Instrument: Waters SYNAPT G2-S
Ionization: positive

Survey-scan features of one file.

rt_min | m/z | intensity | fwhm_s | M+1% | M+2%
2.66 | 242.886 | 1.0e2 | 10 | - | -
2.66 | 286.895 | 8.6e1 | 8 | - | -
2.66 | 430.240 | 8.4e1 | 12 | - | -
2.69 | 198.984 | 1.4e2 | 19 | - | -
2.69 | 176.971 | 1.3e2 | 13 | - | -
2.69 | 165.902 | 1.1e2 | 26 | - | -
2.69 | 194.929 | 1.1e2 | 34 | - | -
2.69 | 244.096 | 9.1e1 | 10 | - | -
2.70 | 132.975 | 1.5e2 | 11 | - | -
2.70 | 148.019 | 1.3e2 | 51 | - | -
2.70 | 234.933 | 1.1e2 | 31 | - | -
2.70 | 297.875 | 1.0e2 | 33 | - | -
2.72 | 131.082 | 1.4e2 | 27 | - | -
2.72 | 193.130 | 1.2e2 | 9 | - | -
2.72 | 132.958 | 1.1e2 | 11 | - | -
2.72 | 194.942 | 9.7e1 | 9 | - | -
2.74 | 190.946 | 1.8e2 | 26 | - | -
2.74 | 258.891 | 1.6e2 | 6 | - | -
2.74 | 119.087 | 1.3e2 | 89 | - | -
2.74 | 186.926 | 9.0e1 | 9 | - | -
2.74 | 112.052 | 8.7e1 | 14 | - | -
2.74 | 320.897 | 8.2e1 | 12 | - | -
2.75 | 259.894 | 1.3e2 | 10 | - | -
2.75 | 193.946 | 1.0e2 | 11 | - | -
2.77 | 192.139 | 1.1e2 | 10 | - | -
2.77 | 319.859 | 9.7e1 | 9 | - | -
2.77 | 352.195 | 9.6e1 | 11 | - | -
2.77 | 246.110 | 9.5e1 | 11 | - | -
2.79 | 134.039 | 1.7e2 | 24 | - | -
2.79 | 336.870 | 8.9e1 | 13 | - | -
2.80 | 198.985 | 1.8e2 | 9 | - | -
2.80 | 140.966 | 1.6e2 | 13 | - | -
2.80 | 309.205 | 1.2e2 | 14 | - | -
2.80 | 278.904 | 1.2e2 | 24 | - | -
2.80 | 186.900 | 1.1e2 | 16 | - | -
2.80 | 124.956 | 1.1e2 | 44 | - | -
2.80 | 247.893 | 9.8e1 | 11 | - | -
2.80 | 231.897 | 9.8e1 | 31 | - | -
2.83 | 224.128 | 6.3e2 | 157 | - | -
2.83 | 143.039 | 1.6e2 | 9 | - | -
